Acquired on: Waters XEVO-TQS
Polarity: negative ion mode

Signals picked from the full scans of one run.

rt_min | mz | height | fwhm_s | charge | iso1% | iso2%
9.04 | 324.823 | 1.3e8 | 45 | - | - | -
9.04 | 310.736 | 1.1e8 | 43 | - | - | -
9.04 | 169.158 | 1.1e8 | 39 | - | - | -
9.04 | 169.094 | 1.1e8 | 37 | - | - | -
9.04 | 169.030 | 1.1e8 | 39 | - | - | -
9.04 | 311.568 | 9.9e7 | 18 | - | - | -
9.04 | 325.655 | 9.8e7 | 16 | - | - | -
9.04 | 169.222 | 9.8e7 | 39 | - | - | -
9.04 | 169.287 | 9.5e7 | 37 | - | - | -
9.04 | 310.672 | 8.6e7 | 41 | - | - | -
9.04 | 339.165 | 8.5e7 | 41 | - | - | -
9.04 | 169.351 | 8.4e7 | 16 | - | - | -
9.04 | 339.229 | 8.4e7 | 41 | - | - | -
9.04 | 339.357 | 7.6e7 | 43 | - | - | -
9.04 | 339.421 | 7.4e7 | 39 | - | - | -
9.04 | 311.697 | 6.9e7 | 16 | - | - | -
9.04 | 62.275 | 6.5e7 | 16 | - | - | -
9.04 | 61.571 | 6.2e7 | 16 | - | - | -
9.04 | 297.226 | 5.1e7 | 43 | - | - | -
9.04 | 310.608 | 5.0e7 | 43 | - | - | -
9.04 | 311.825 | 4.4e7 | 14 | - | - | -
9.04 | 311.889 | 4.4e7 | 16 | - | - | -
9.04 | 297.290 | 4.3e7 | 43 | - | - | -
9.07 | 802.429 | 1.3e8 | 20 | - | - | -
9.07 | 802.493 | 1.3e8 | 20 | - | - | -
9.07 | 802.301 | 1.3e8 | 20 | - | - | -
9.07 | 802.173 | 1.3e8 | 20 | - | - | -
9.07 | 324.951 | 1.3e8 | 49 | - | - | -
9.07 | 310.800 | 1.1e8 | 43 | - | - | -
9.07 | 168.966 | 1.1e8 | 39 | - | - | -
9.07 | 168.838 | 1.1e8 | 39 | - | - | -
9.07 | 338.973 | 9.3e7 | 39 | - | - | -
9.07 | 338.845 | 9.1e7 | 41 | - | - | -
9.07 | 135.923 | 8.9e7 | 45 | - | - | -
9.07 | 339.101 | 8.9e7 | 39 | - | - | -
9.07 | 338.781 | 8.1e7 | 41 | - | - | -
9.07 | 136.243 | 8.1e7 | 18 | - | - | -
9.07 | 339.293 | 7.4e7 | 43 | - | - | -
9.07 | 135.539 | 7.0e7 | 45 | - | - | -
9.07 | 339.613 | 6.4e7 | 37 | - | - | -
9.07 | 339.485 | 6.1e7 | 43 | - | - | -
9.07 | 169.415 | 5.4e7 | 16 | - | - | -
9.11 | 802.365 | 1.3e8 | 20 | - | - | -
9.11 | 802.557 | 1.3e8 | 20 | - | - | -
9.11 | 802.237 | 1.3e8 | 20 | - | - | -
9.14 | 802.685 | 1.3e8 | 20 | - | - | -
9.14 | 802.749 | 1.3e8 | 20 | - | - | -
9.14 | 802.813 | 1.3e8 | 20 | - | - | -
9.14 | 802.877 | 1.3e8 | 20 | - | - | -
9.14 | 803.069 | 1.3e8 | 20 | - | - | -
9.14 | 803.133 | 1.3e8 | 20 | - | - | -
9.14 | 803.197 | 1.3e8 | 20 | - | - | -
9.14 | 803.261 | 1.3e8 | 20 | - | - | -
9.14 | 802.109 | 1.3e8 | 20 | - | - | -
9.14 | 802.045 | 1.3e8 | 20 | - | - | -
9.14 | 801.917 | 1.1e8 | 18 | - | - | -
9.14 | 803.838 | 1.1e8 | 16 | - | - | -
9.14 | 805.118 | 8.9e7 | 16 | - | - | -
9.14 | 804.926 | 7.8e7 | 18 | - | - | -
9.14 | 805.054 | 7.3e7 | 18 | - | - | -
9.14 | 801.853 | 6.4e7 | 18 | - | - | -
9.18 | 802.621 | 1.3e8 | 20 | - | - | -
9.18 | 803.453 | 1.3e8 | 20 | - | - | -
9.18 | 803.389 | 1.3e8 | 20 | - | - | -
9.18 | 803.325 | 1.3e8 | 20 | - | - | -
9.21 | 802.941 | 1.3e8 | 20 | - | - | -
9.21 | 803.005 | 1.3e8 | 20 | - | - | -
9.21 | 803.197 | 1.3e8 | 20 | - | - | -
9.21 | 803.261 | 1.3e8 | 20 | - | - | -
9.21 | 804.286 | 1.3e8 | 18 | - | - | -
9.21 | 803.581 | 1.3e8 | 16 | - | - | -
9.21 | 803.517 | 1.3e8 | 18 | - | - | -
9.21 | 801.981 | 1.3e8 | 20 | - | - | -
9.21 | 804.158 | 1.3e8 | 18 | - | - | -
9.21 | 804.350 | 1.3e8 | 18 | - | - | -
9.21 | 804.222 | 1.3e8 | 18 | - | - | -
9.21 | 804.478 | 1.3e8 | 18 | - | - | -
9.21 | 804.414 | 1.3e8 | 16 | - | - | -
9.21 | 804.030 | 1.3e8 | 16 | - | - | -
9.21 | 803.646 | 1.3e8 | 16 | - | - | -
9.21 | 804.606 | 1.3e8 | 16 | - | - | -
9.21 | 804.094 | 1.3e8 | 18 | - | - | -
9.21 | 804.542 | 1.3e8 | 16 | - | - | -
9.21 | 803.966 | 1.2e8 | 16 | - | - | -
9.21 | 804.734 | 1.2e8 | 14 | - | - | -
9.21 | 803.709 | 1.1e8 | 16 | - | - | -
9.21 | 804.670 | 1.1e8 | 16 | - | - | -
9.21 | 803.773 | 1.1e8 | 16 | - | - | -
9.21 | 803.902 | 1.1e8 | 16 | - | - | -
9.21 | 804.798 | 1.0e8 | 16 | - | - | -
9.21 | 804.862 | 8.4e7 | 18 | - | - | -
9.21 | 805.182 | 7.5e7 | 18 | - | - | -
9.21 | 804.990 | 7.5e7 | 18 | - | - | -
9.21 | 805.310 | 7.3e7 | 18 | - | - | -
9.21 | 805.246 | 7.2e7 | 18 | - | - | -
9.21 | 805.630 | 7.1e7 | 16 | - | - | -
9.21 | 805.438 | 6.5e7 | 16 | - | - | -
9.21 | 805.566 | 6.4e7 | 16 | - | - | -
9.21 | 805.374 | 6.2e7 | 16 | - | - | -
9.21 | 805.502 | 6.0e7 | 16 | - | - | -
9.21 | 805.694 | 5.5e7 | 16 | - | - | -
9.21 | 805.758 | 4.9e7 | 16 | - | - | -
9.21 | 742.508 | 3.9e7 | 16 | - | - | -
9.21 | 742.444 | 3.9e7 | 18 | - | - | -
9.24 | 766.067 | 1.3e8 | 10 | - | - | -
9.24 | 766.003 | 1.3e8 | 10 | - | - | -
9.24 | 766.131 | 1.3e8 | 10 | - | - | -
9.24 | 767.155 | 1.3e8 | 10 | - | - | -
9.24 | 767.091 | 1.3e8 | 10 | - | - | -
9.24 | 767.027 | 1.3e8 | 10 | - | - | -
9.24 | 766.963 | 1.3e8 | 10 | - | - | -
9.24 | 766.899 | 1.3e8 | 10 | - | - | -
9.24 | 766.835 | 1.3e8 | 10 | - | - | -
9.24 | 766.771 | 1.3e8 | 10 | - | - | -
9.24 | 766.707 | 1.3e8 | 10 | - | - | -
9.24 | 766.643 | 1.3e8 | 10 | - | - | -
9.24 | 766.579 | 1.3e8 | 10 | - | - | -
9.24 | 766.515 | 1.3e8 | 10 | - | - | -
9.24 | 766.451 | 1.3e8 | 10 | - | - | -
9.24 | 766.387 | 1.3e8 | 10 | - | - | -
9.24 | 766.323 | 1.3e8 | 10 | - | - | -
9.24 | 766.259 | 1.3e8 | 10 | - | - | -
9.24 | 766.195 | 1.3e8 | 10 | - | - | -
9.24 | 767.219 | 1.3e8 | 10 | - | - | -
9.24 | 767.347 | 1.3e8 | 10 | - | - | -
9.24 | 767.283 | 1.3e8 | 10 | - | - | -
9.24 | 767.475 | 1.3e8 | 10 | - | - | -
9.24 | 765.939 | 1.3e8 | 10 | - | - | -
9.24 | 764.338 | 1.3e8 | 8 | - | - | -
9.24 | 764.274 | 1.2e8 | 8 | - | - | -
9.24 | 764.530 | 1.2e8 | 8 | - | - | -
9.24 | 738.411 | 1.2e8 | 8 | - | - | -
9.24 | 764.146 | 1.2e8 | 8 | - | - | -
9.24 | 764.466 | 1.2e8 | 8 | - | - | -
9.24 | 764.210 | 1.2e8 | 8 | - | - | -
9.24 | 738.347 | 1.1e8 | 8 | - | - | -
9.24 | 738.283 | 1.1e8 | 8 | - | - | -
9.24 | 764.018 | 1.1e8 | 8 | - | - | -
9.24 | 764.402 | 1.1e8 | 8 | - | - | -
9.24 | 764.594 | 1.1e8 | 8 | - | - | -
9.24 | 767.667 | 1.1e8 | 10 | - | - | -
9.24 | 738.219 | 1.0e8 | 8 | - | - | -
9.24 | 738.475 | 1.0e8 | 8 | - | - | -
9.24 | 738.539 | 1.0e8 | 8 | - | - | -
9.24 | 764.658 | 1.0e8 | 8 | - | - | -
9.24 | 738.603 | 9.5e7 | 8 | - | - | -
9.24 | 738.155 | 9.4e7 | 8 | - | - | -
9.24 | 763.954 | 9.2e7 | 8 | - | - | -
9.24 | 764.722 | 8.7e7 | 8 | - | - | -
9.24 | 738.667 | 8.4e7 | 8 | - | - | -
9.24 | 763.890 | 7.8e7 | 8 | - | - | -
9.24 | 738.091 | 7.7e7 | 8 | - | - | -
9.24 | 764.914 | 7.6e7 | 8 | - | - | -
9.24 | 764.786 | 7.5e7 | 8 | - | - | -
9.24 | 738.731 | 7.4e7 | 8 | - | - | -
9.24 | 765.042 | 7.3e7 | 8 | - | - | -
9.24 | 738.923 | 7.1e7 | 8 | - | - | -
9.24 | 738.027 | 7.0e7 | 8 | - | - | -
9.24 | 739.307 | 7.0e7 | 8 | - | - | -
9.24 | 764.850 | 7.0e7 | 8 | - | - | -
9.24 | 739.051 | 7.0e7 | 8 | - | - | -
9.24 | 764.978 | 6.8e7 | 8 | - | - | -
9.24 | 738.987 | 6.7e7 | 8 | - | - | -
9.24 | 739.371 | 6.7e7 | 8 | - | - | -
9.24 | 739.179 | 6.7e7 | 8 | - | - | -
9.24 | 765.106 | 6.7e7 | 8 | - | - | -
9.24 | 738.795 | 6.6e7 | 8 | - | - | -
9.24 | 765.170 | 6.5e7 | 8 | - | - | -
9.24 | 737.963 | 6.5e7 | 8 | - | - | -
9.24 | 739.115 | 6.5e7 | 8 | - | - | -
9.24 | 767.987 | 6.5e7 | 8 | - | - | -
9.24 | 765.299 | 6.4e7 | 8 | - | - | -
9.24 | 739.243 | 6.4e7 | 8 | - | - | -
9.24 | 765.235 | 6.4e7 | 8 | - | - | -
9.24 | 738.859 | 6.1e7 | 8 | - | - | -
9.24 | 768.179 | 5.9e7 | 10 | - | - | -
9.24 | 768.115 | 5.9e7 | 10 | - | - | -
9.24 | 765.811 | 5.9e7 | 8 | - | - | -
9.24 | 765.363 | 5.6e7 | 8 | - | - | -
9.24 | 739.499 | 5.4e7 | 8 | - | - | -
9.24 | 739.435 | 5.1e7 | 8 | - | - | -
9.24 | 765.555 | 5.1e7 | 8 | - | - | -
9.24 | 739.563 | 5.0e7 | 8 | - | - | -
9.24 | 790.458 | 4.9e7 | 8 | - | - | -
9.24 | 765.427 | 4.7e7 | 8 | - | - | -
9.24 | 737.899 | 4.7e7 | 8 | - | - | -
9.24 | 765.747 | 4.7e7 | 10 | - | - | -
9.24 | 765.491 | 4.6e7 | 8 | - | - | -
9.24 | 790.394 | 4.6e7 | 8 | - | - | -
9.24 | 765.683 | 4.5e7 | 12 | - | - | -
9.24 | 765.619 | 4.5e7 | 8 | - | - | -
9.24 | 739.627 | 4.3e7 | 8 | - | - | -
9.24 | 790.586 | 4.2e7 | 8 | - | - | -
9.24 | 739.691 | 3.9e7 | 6 | - | - | -
9.28 | 767.411 | 1.3e8 | 10 | - | - | -
9.28 | 767.539 | 1.3e8 | 10 | - | - | -
9.28 | 767.603 | 1.3e8 | 10 | - | - | -
9.28 | 765.875 | 9.9e7 | 10 | - | - | -
9.28 | 767.731 | 9.6e7 | 10 | - | - | -
9.28 | 767.795 | 8.1e7 | 10 | - | - | -
